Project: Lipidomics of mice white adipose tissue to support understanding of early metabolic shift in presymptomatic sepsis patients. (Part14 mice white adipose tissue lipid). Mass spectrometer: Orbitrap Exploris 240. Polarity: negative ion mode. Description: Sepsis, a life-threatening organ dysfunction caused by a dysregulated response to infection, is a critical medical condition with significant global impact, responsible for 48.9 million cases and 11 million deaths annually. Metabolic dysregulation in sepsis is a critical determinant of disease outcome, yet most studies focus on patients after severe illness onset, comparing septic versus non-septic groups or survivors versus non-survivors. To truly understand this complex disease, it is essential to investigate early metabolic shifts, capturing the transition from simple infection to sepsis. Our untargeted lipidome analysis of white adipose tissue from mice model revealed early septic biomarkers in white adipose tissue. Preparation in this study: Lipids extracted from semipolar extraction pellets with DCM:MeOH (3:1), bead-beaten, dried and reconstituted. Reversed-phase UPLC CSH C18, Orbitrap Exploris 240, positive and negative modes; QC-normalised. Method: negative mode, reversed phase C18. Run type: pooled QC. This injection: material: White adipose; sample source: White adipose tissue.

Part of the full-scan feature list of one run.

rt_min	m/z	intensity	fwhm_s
4.43	743.139	1.8e8	5
4.43	789.144	5.6e6	8
4.43	202.079	3.9e6	8
4.44	671.099	7.0e7	8
4.44	850.037	8.3e6	10
4.44	831.113	7.1e6	10
4.44	860.065	6.6e6	11
4.44	875.143	4.0e6	10
4.47	1187.250	5.4e6	5
4.47	1098.201	5.2e6	5
4.47	1097.200	4.1e6	5
4.48	784.050	4.3e6	6
4.48	639.127	3.9e6	6
4.49	755.096	1.0e7	7
4.49	953.122	3.8e6	5
4.50	774.021	6.0e6	11
4.50	763.992	4.8e6	10
4.58	519.103	3.5e6	7
4.65	848.058	3.8e6	6
4.66	858.087	4.4e6	6
4.73	873.159	1.2e7	14
4.73	892.084	5.2e6	5
4.73	902.116	3.6e6	3
4.76	731.066	4.6e6	5
4.78	803.197	5.7e8	6
4.78	239.060	5.0e8	6
4.78	223.028	1.9e8	6
4.78	313.078	8.9e7	6
4.78	240.059	6.9e7	6
4.78	241.056	5.1e7	6
4.78	387.097	4.8e7	6
4.78	224.027	2.5e7	6
4.78	225.025	1.9e7	6
4.78	793.168	1.3e7	8
4.78	202.079	1.2e7	6
4.78	829.193	9.4e6	6
4.78	203.087	4.0e6	6
4.79	297.047	9.0e6	6
4.89	893.085	3.8e6	18
4.90	894.082	4.6e6	25
4.90	884.053	4.1e6	26
4.94	202.079	5.7e6	5
4.94	699.095	3.5e6	5
4.95	789.144	1.7e8	5
4.95	671.099	1.1e8	5
4.95	743.139	1.0e8	5
4.97	905.113	7.9e6	7
4.98	924.038	4.0e6	7
4.98	914.009	3.7e6	6
5.14	953.121	3.6e6	7
5.16	563.130	1.4e7	5
5.16	716.052	3.8e6	8
5.17	724.083	5.0e6	7
5.18	695.130	6.9e6	8
5.19	714.054	5.7e6	8
5.20	789.144	1.5e7	5
5.20	671.099	7.0e6	5
5.31	779.115	1.4e7	7
5.31	653.087	3.6e6	5
5.32	743.139	5.0e8	5
5.32	870.001	1.5e7	7
5.32	789.144	1.4e7	5
5.32	806.134	1.3e7	8
5.32	857.131	1.2e7	8
5.32	868.003	1.2e7	7
5.32	859.111	1.0e7	4
5.33	202.079	7.1e6	6
5.34	859.105	1.1e7	7
5.34	881.030	1.0e7	8
5.34	809.133	3.9e6	7
5.37	878.032	2.0e7	8
5.38	888.061	1.4e7	8
5.45	893.155	4.2e7	5
5.45	803.105	1.1e7	5
5.45	813.174	9.5e6	7
5.45	832.099	4.5e6	7
5.47	822.070	3.8e6	8
5.57	743.139	9.9e7	5
5.57	878.032	1.5e7	7
5.57	870.001	7.9e6	6
5.57	888.061	7.7e6	7
5.57	868.004	6.9e6	6
5.57	779.115	5.9e6	6
5.57	857.132	5.7e6	6
5.57	789.144	4.5e6	5
5.57	857.518	4.0e6	6
5.58	859.105	1.2e7	6
5.58	806.136	5.2e6	6
5.69	893.155	2.2e7	8
5.69	1028.049	6.1e6	7
5.69	1038.077	3.9e6	7
5.70	1009.128	4.3e6	7
5.77	743.139	1.2e7	6
5.77	745.138	6.6e6	5
5.77	789.144	5.3e6	6
5.78	829.115	3.8e6	6
5.80	863.163	6.2e6	5
5.80	817.158	3.6e6	5
5.86	1038.077	5.3e6	7
5.87	893.155	4.7e7	7
5.87	803.105	1.7e7	8
5.87	1028.049	9.5e6	7
5.87	1009.126	6.4e6	7
5.87	1020.018	6.1e6	7
5.87	1018.020	4.3e6	7
5.87	1007.148	4.1e6	8
5.91	769.148	4.7e6	5
5.96	939.161	3.8e6	7
6.00	789.144	7.7e7	6
6.00	743.139	7.3e7	6
6.00	857.131	1.1e7	8
6.00	806.135	6.7e6	6
6.01	779.116	1.2e7	6
6.01	1487.285	4.9e6	5
6.02	870.001	1.0e7	8
6.02	878.032	1.0e7	8
6.03	859.105	1.1e7	8
6.03	868.003	9.0e6	8
6.03	888.061	4.0e6	8
6.08	845.146	3.7e6	3
6.10	797.165	5.6e6	5
6.14	729.178	3.9e8	5
6.14	521.082	5.7e7	5
6.14	611.133	3.8e7	5
6.14	593.122	1.3e7	5
6.14	683.172	3.9e6	5
6.15	948.178	7.8e6	13
6.16	870.184	8.2e6	9
6.17	867.187	1.4e7	8
6.17	387.097	1.4e7	6
6.17	884.210	5.3e6	7
6.17	955.122	3.5e6	15
6.18	225.025	1.6e7	7
6.18	298.047	3.7e6	7
6.19	877.215	5.6e8	7
6.19	239.060	3.7e8	7
6.19	223.028	1.6e8	6
6.19	313.078	1.6e8	6
6.19	202.079	1.2e7	9
6.19	903.211	6.7e6	8
6.20	240.059	5.3e7	6
6.20	241.056	3.9e7	7
6.20	224.027	2.3e7	6
6.20	893.155	2.2e7	6
6.20	297.047	1.6e7	7
6.20	869.185	1.3e7	8
6.20	939.160	1.1e7	7
6.20	868.187	1.1e7	8
6.20	803.104	6.5e6	7
6.20	871.184	5.3e6	9
6.20	958.072	4.7e6	17
6.20	953.121	4.7e6	14
6.20	894.206	4.6e6	9
6.20	895.206	4.2e6	8
6.20	878.127	3.5e6	5
6.24	950.177	3.7e6	14
6.25	947.177	1.0e7	14
6.28	966.104	3.6e6	16
6.29	968.101	3.9e6	16
6.29	718.481	3.9e6	7
6.32	747.168	4.6e6	10
6.33	729.178	6.1e8	6
6.33	593.122	2.5e8	6
6.33	683.172	1.1e8	6
6.33	719.149	2.0e7	8
6.33	611.132	1.4e7	6
6.34	521.082	2.1e7	6
6.34	748.166	4.1e6	9
6.35	797.165	1.1e7	10
6.35	746.167	7.4e6	9
6.35	799.142	6.2e6	7
6.35	1368.352	4.3e6	6
6.37	727.108	6.5e6	7
6.37	801.137	3.8e6	8
6.39	817.157	1.3e7	7
6.39	728.109	5.0e6	7
6.39	800.141	4.2e6	8
6.39	810.035	4.1e6	8
6.39	808.037	3.6e6	8
6.54	863.163	3.9e6	7
6.55	818.065	2.1e7	11
6.55	719.149	1.4e7	10
6.55	746.168	7.8e6	12
6.55	831.092	3.8e6	12
6.55	723.144	3.7e6	11
6.56	808.037	9.2e6	9
6.57	593.122	1.3e9	7
6.57	683.172	2.1e8	8
6.57	639.127	4.2e7	7
6.57	799.138	1.9e7	10
6.57	202.079	1.2e7	8
6.57	521.082	1.1e7	8
6.57	594.172	7.3e6	6
6.58	203.087	4.0e6	8
6.59	828.094	1.4e7	12
6.60	802.139	4.4e6	10
6.61	593.073	8.9e6	8
6.61	722.147	5.4e6	12
6.70	546.189	3.6e6	5
6.73	206.973	4.2e6	27
6.78	939.161	1.2e7	7
6.79	817.157	7.3e6	7
6.79	727.107	3.9e6	7
6.81	747.565	8.7e6	7
6.87	893.155	1.8e7	14
6.87	803.105	5.5e6	14
6.87	850.560	5.0e6	8
6.87	1007.148	4.3e6	14
6.91	1009.141	4.0e6	13
6.92	1028.050	3.6e6	9
7.16	896.089	3.7e6	12
7.18	898.087	4.2e6	11
7.19	908.116	4.3e6	11
7.21	916.146	4.1e6	10
7.23	776.544	1.1e7	8
7.23	887.193	1.0e7	10
7.23	906.118	5.0e6	11
7.23	817.158	4.6e6	7
7.24	893.155	4.4e6	14
7.32	885.549	6.7e6	7
7.39	826.560	1.3e7	9
7.40	206.973	4.2e6	12
7.55	903.153	1.3e7	9
7.56	922.077	1.6e7	8
7.56	869.165	1.3e7	10
7.56	947.181	8.7e6	12
7.56	896.186	7.2e6	10
7.57	743.139	2.6e8	9
7.57	932.105	2.3e7	10
7.57	833.189	2.2e7	9
7.57	789.144	1.6e7	8
7.57	815.178	5.9e6	8
7.57	816.179	5.0e6	8
7.57	202.079	4.7e6	12
7.58	817.155	8.3e6	10
7.63	727.108	4.7e6	9
7.65	803.196	1.1e7	8
7.69	667.141	9.4e7	6
7.69	802.560	2.3e7	9
7.69	793.169	5.0e6	8
7.70	595.101	2.6e7	7
7.70	873.159	1.1e7	12
7.70	713.146	7.1e6	6
7.71	902.113	1.9e7	8
7.72	892.084	1.2e7	9
7.86	843.167	4.6e6	8
7.90	743.139	2.2e7	9
7.90	567.088	4.7e6	9
7.90	521.082	3.7e6	8
7.91	833.189	7.6e6	9
7.91	879.194	5.1e6	10
7.91	869.165	4.3e6	8
7.92	828.575	7.8e6	12
7.92	947.181	4.7e6	8
7.94	738.508	4.0e6	9
7.97	1042.121	4.8e6	8
7.98	1040.123	4.1e6	5
7.99	1021.196	8.3e6	14
8.01	1024.196	4.3e6	14
8.04	893.155	6.9e6	15
8.05	953.130	6.4e6	8
8.05	1032.091	3.9e6	14
8.06	977.230	5.2e6	8
8.07	223.028	6.4e7	8
8.07	297.047	1.8e7	8
8.07	941.206	1.2e7	10
8.07	224.027	8.9e6	8
8.07	298.046	3.8e6	8
8.08	313.078	1.7e8	8
8.08	240.059	1.6e7	8
8.08	241.056	1.2e7	8
8.08	202.079	8.7e6	15
8.08	225.025	7.0e6	8
8.08	954.128	4.8e6	8
8.09	951.235	4.5e8	8
8.09	239.060	1.1e8	8
8.09	387.097	1.9e7	8
8.09	943.204	1.4e7	9
8.09	968.224	5.2e6	10
8.09	579.070	3.6e6	8
8.09	669.119	3.5e6	8
8.10	461.116	1.3e7	8
8.10	507.121	5.6e6	7
8.12	1022.197	7.8e6	14
8.15	802.560	6.8e6	9
8.16	789.144	4.2e7	8
8.16	838.186	3.6e6	9
8.17	815.178	1.2e7	9
8.17	764.523	3.8e6	10
8.18	743.139	4.2e8	9
8.18	833.189	4.6e7	10
8.19	818.177	3.7e6	9
8.23	869.165	1.1e7	11
8.23	797.603	5.1e6	10
8.25	932.105	1.2e7	8
8.25	947.181	9.5e6	13
8.25	924.076	8.0e6	7
8.25	922.076	7.2e6	7
8.25	903.152	6.4e6	7
8.25	896.186	4.8e6	10
8.29	714.508	4.5e6	9
8.30	567.088	1.2e7	8
8.30	521.082	6.4e6	9
8.34	667.141	1.2e7	8
8.36	746.512	9.6e6	10
8.42	893.155	8.1e6	10
8.56	740.523	4.9e6	10
8.99	1085.128	9.8e6	10
9.04	722.513	1.4e7	10
9.08	727.107	8.7e6	10
9.10	907.207	5.3e6	10
9.10	1025.156	3.7e6	13
9.11	817.158	2.0e7	10
9.11	1006.124	7.1e6	9
9.11	1021.199	4.0e6	12
9.25	778.560	5.6e6	11
9.52	1085.128	6.3e6	9
9.54	961.211	6.9e6	14
9.54	963.211	4.4e6	14
9.58	804.576	5.0e7	11
9.58	962.212	5.3e6	13
9.59	817.157	5.0e7	9
9.59	727.107	2.0e7	9
9.59	907.207	1.8e7	8
9.59	889.197	3.9e6	9
9.65	1021.199	4.4e6	16
9.65	1006.124	4.3e6	17
9.77	582.510	4.2e6	9
9.81	1087.127	4.4e6	10
9.84	790.539	3.7e6	11
9.86	854.591	9.5e6	11
9.86	830.591	5.4e6	14
9.89	803.105	1.7e7	10
9.96	1071.167	4.2e6	9
10.21	893.155	1.6e7	11
10.22	875.145	1.1e7	9
10.23	965.195	2.8e7	9
10.23	803.105	4.8e6	10
10.25	830.591	2.2e7	12
10.34	1025.162	3.3e7	10
10.34	716.523	4.5e6	12
10.35	953.122	3.6e6	12
10.47	1085.128	5.3e6	10
10.48	743.139	3.1e7	10
10.48	817.157	1.3e7	10
10.48	908.208	7.9e6	9
10.48	727.107	3.7e6	10
10.48	910.206	3.7e6	8
10.51	907.207	8.8e6	9
10.51	909.206	6.7e6	10
10.54	240.059	9.3e6	11
10.54	202.079	7.1e6	12
10.55	239.060	7.2e7	10
10.55	223.028	5.2e7	11
10.55	297.047	9.5e6	11
10.55	1095.216	7.2e6	28
10.55	1051.249	4.2e6	11
10.57	1025.253	3.4e8	10
10.57	313.078	7.7e7	11
10.57	387.097	2.2e7	10
10.57	1017.223	1.3e7	14
10.57	1015.225	1.0e7	14
10.57	224.027	7.1e6	11
10.57	1043.242	6.1e6	12
10.57	1042.242	5.4e6	14
10.58	241.056	7.4e6	11
10.58	225.025	5.2e6	10
10.60	766.539	1.5e7	10
10.66	595.101	5.6e6	9
10.67	1096.217	6.9e6	28
10.74	1116.139	5.2e6	22
10.74	1114.141	4.3e6	28
10.75	893.155	6.0e6	11
10.75	1106.109	4.7e6	31
10.76	965.195	5.5e6	12
11.06	742.539	6.6e6	11
11.06	1071.167	5.8e6	9
11.06	953.122	3.9e6	12
11.24	1025.162	8.3e6	25
11.47	743.139	7.7e6	10
11.48	988.046	3.5e6	13
11.84	700.528	3.6e6	13
12.06	750.544	4.4e6	13
12.19	1011.200	1.0e7	10
12.29	1026.162	5.3e6	13
12.29	1025.161	5.1e6	14
12.57	1046.124	4.2e6	18
12.62	1025.162	6.7e6	10
12.63	1036.231	5.1e6	15
12.66	1035.230	5.9e6	15
12.70	832.607	5.8e6	15
12.84	1011.200	1.9e7	14
12.84	1003.170	5.0e6	14
12.84	1001.171	4.2e6	14
12.86	1100.089	4.7e6	13
12.86	1092.058	4.2e6	11
12.87	1102.087	5.7e6	14
12.87	1081.181	5.6e6	15
12.87	1079.187	5.0e6	16
13.11	877.144	1.3e7	7
